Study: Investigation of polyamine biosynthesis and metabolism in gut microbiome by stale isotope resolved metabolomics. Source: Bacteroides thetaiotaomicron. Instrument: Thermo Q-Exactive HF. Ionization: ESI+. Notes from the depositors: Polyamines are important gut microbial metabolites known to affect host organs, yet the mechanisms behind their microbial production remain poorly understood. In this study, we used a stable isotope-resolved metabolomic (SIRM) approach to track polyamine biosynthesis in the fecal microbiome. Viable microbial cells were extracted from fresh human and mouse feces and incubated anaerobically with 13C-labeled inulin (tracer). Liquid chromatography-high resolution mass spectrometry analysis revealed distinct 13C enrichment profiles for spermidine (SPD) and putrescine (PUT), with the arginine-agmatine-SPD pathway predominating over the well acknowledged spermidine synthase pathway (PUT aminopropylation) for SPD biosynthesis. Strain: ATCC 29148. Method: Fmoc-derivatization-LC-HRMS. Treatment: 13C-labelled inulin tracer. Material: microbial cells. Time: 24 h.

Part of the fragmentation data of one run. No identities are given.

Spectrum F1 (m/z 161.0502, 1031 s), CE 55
60.9874:1 78.9977:3 97.0081:7 120.0239:10 136.0552:1 138.0343:100 155.9000:2 161.0504:10

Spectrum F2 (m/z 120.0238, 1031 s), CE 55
78.0956:27 78.9978:42 80.9270:34 97.0082:100 120.0241:48

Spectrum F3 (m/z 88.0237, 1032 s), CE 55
56.0504:43 66.9525:82 67.9525:100 70.0659:94 88.0223:42

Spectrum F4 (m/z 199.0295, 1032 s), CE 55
60.9873:3 74.0972:5 78.9977:24 97.0082:79 102.0417:2 106.9924:65 120.0239:8 125.0028:100 130.0082:7 138.9649:2 139.0182:3 148.0190:13 155.9001:5 156.9746:9 157.9040:4 158.0027:4 174.9852:89 175.9845:7 176.0139:14 176.9811:7 188.8585:2 194.0246:4

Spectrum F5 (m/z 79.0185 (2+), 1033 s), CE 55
56.9656:28 58.5054:2 59.4482:2 60.9873:4 63.2527:2 67.5106:3 71.1898:2 72.9378:7 74.1020:2 74.2752:2 76.5158:7 79.0186:2 80.7783:2 85.5211:3 88.3424:1 90.9483:5 95.0498:2 97.0081:100 113.9640:5 120.0239:13 150.1608:2 153.1896:2

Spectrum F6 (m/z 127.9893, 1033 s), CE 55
55.9353:65 61.0072:33 84.9601:29 86.9564:58 97.0082:32 118.0353:100 123.9663:37

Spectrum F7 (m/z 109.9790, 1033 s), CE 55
58.0631:1 65.9371:1 67.0549:2 67.9356:2 67.9525:6 68.9528:100 68.9830:2 86.9934:6 100.0250:5 105.0038:10 106.0044:1 106.9766:1

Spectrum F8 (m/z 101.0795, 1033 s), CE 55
58.0296:3 60.9873:14 69.0343:2 78.9977:36 97.0081:100 99.0124:1 101.0795:7

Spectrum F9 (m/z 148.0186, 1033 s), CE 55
64.9280:45 65.0394:23 97.0082:13 121.0288:38 121.0404:12 123.9646:60 138.0345:100 148.0188:40

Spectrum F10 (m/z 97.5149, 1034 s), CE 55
55.9352:18 56.9431:9 56.9656:100 68.9528:26 72.9379:15 87.0047:11

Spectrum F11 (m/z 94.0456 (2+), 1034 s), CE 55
67.0551:7 71.0299:6 80.0352:5 80.9321:12 81.9967:7 91.0017:55 91.4819:9 92.0002:14 98.9425:6 102.5096:21 103.5081:5 104.9083:8 121.9583:50 123.9551:19 130.9585:55 132.9553:18 139.9688:6 148.9690:100 150.9659:33 166.9797:5 171.9851:17 173.9822:6

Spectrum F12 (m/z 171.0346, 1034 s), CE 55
60.9873:4 72.0452:8 78.9977:24 80.9321:5 89.0716:4 89.9404:2 97.0081:100 102.0135:5 107.9510:5 120.0239:40 121.0080:3 121.9583:4 125.9614:3 130.0082:14 130.9585:2 130.9665:5 138.0344:7 139.0184:3 143.0397:4 148.0187:12 148.9702:4 148.9765:5
